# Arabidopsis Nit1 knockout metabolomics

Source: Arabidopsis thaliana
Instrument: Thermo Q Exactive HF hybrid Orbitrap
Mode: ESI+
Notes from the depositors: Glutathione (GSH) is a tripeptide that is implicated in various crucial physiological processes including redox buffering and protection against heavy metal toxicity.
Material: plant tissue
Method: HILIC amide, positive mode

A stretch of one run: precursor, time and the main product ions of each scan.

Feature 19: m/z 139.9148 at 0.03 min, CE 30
strong (>30%): 116.973 63.529 60.459

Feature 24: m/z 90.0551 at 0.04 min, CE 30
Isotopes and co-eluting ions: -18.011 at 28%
strong (>30%): 72.081
medium (5-30%): 90.055

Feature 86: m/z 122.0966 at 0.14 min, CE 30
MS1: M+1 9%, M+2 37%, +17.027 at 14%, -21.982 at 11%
strong (>30%): 122.097
weak (<5%): 79.054

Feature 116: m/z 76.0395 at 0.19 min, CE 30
strong (>30%): 71.180 65.187 61.557 58.546 57.540 56.418

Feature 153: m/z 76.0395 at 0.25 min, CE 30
strong (>30%): 76.039 74.324

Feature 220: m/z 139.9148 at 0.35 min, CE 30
strong (>30%): 113.384 90.818 69.083 59.866 55.172 50.618

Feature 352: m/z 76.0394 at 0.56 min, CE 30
strong (>30%): 76.039 73.525

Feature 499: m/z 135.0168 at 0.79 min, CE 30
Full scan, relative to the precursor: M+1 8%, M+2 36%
strong (>30%): 111.832 107.086 95.255 60.216

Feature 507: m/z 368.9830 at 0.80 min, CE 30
strong (>30%): 216.280 135.017
medium (5-30%): 170.002 164.633 90.677

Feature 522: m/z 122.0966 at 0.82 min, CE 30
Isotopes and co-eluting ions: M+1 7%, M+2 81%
strong (>30%): 122.097
weak (<5%): 79.054

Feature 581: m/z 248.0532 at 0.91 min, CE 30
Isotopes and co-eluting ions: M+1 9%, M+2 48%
strong (>30%): 248.053
medium (5-30%): 200.050
weak (<5%): 225.043 216.976 62.011

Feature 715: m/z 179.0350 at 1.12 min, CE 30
strong (>30%): 115.041 114.037
medium (5-30%): 179.039 120.056 119.053 72.994 71.990 56.058 55.055

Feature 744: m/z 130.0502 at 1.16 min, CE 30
strong (>30%): 84.044
medium (5-30%): 103.054 74.097 57.070

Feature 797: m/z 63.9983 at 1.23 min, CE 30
strong (>30%): 50.508 50.412

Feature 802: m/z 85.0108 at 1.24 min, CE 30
strong (>30%): 85.011
weak (<5%): 85.076 85.048

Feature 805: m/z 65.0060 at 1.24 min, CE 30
strong (>30%): 65.006
weak (<5%): 59.967 56.021

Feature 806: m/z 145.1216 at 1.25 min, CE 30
strong (>30%): 121.966
medium (5-30%): 117.058 103.956 62.929 55.055

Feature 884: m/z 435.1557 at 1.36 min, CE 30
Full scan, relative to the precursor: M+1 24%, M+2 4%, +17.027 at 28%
strong (>30%): 130.065

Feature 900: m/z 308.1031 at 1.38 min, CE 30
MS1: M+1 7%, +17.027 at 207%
strong (>30%): 131.069 130.065
medium (5-30%): 132.072

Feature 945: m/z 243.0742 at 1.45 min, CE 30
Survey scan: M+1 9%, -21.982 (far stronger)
strong (>30%): 243.074
weak (<5%): 243.016

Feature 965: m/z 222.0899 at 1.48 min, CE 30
strong (>30%): 177.074
medium (5-30%): 205.069 176.071 163.059

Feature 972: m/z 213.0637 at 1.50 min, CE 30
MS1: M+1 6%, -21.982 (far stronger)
strong (>30%): 213.064
weak (<5%): 213.113

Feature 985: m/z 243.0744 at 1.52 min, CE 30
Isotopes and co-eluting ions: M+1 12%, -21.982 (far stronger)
strong (>30%): 243.074

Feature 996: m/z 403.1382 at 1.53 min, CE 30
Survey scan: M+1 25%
strong (>30%): 213.064

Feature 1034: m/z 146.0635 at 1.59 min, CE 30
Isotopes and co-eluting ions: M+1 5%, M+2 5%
strong (>30%): 146.060
medium (5-30%): 101.042 98.060 87.026 82.065 65.006 61.011 55.055
weak (<5%): 129.038 128.050 118.065 100.076 81.033 75.026 70.065

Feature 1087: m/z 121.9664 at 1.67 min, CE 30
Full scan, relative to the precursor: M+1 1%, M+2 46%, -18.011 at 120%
strong (>30%): 94.048
medium (5-30%): 93.045 76.948

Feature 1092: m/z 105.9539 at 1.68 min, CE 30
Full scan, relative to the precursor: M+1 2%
strong (>30%): 64.927
medium (5-30%): 60.045

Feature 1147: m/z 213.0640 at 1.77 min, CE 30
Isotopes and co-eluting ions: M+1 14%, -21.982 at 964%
strong (>30%): 213.064
weak (<5%): 88.076

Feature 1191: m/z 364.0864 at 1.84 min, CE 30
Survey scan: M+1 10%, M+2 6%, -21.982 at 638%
strong (>30%): 217.014 170.061
medium (5-30%): 202.051

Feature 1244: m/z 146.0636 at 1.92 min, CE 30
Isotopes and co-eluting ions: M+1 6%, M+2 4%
strong (>30%): 146.061 101.042 87.027 82.065 61.011 55.055
medium (5-30%): 129.036 122.970 98.060 81.034 75.026 65.006
weak (<5%): 128.071
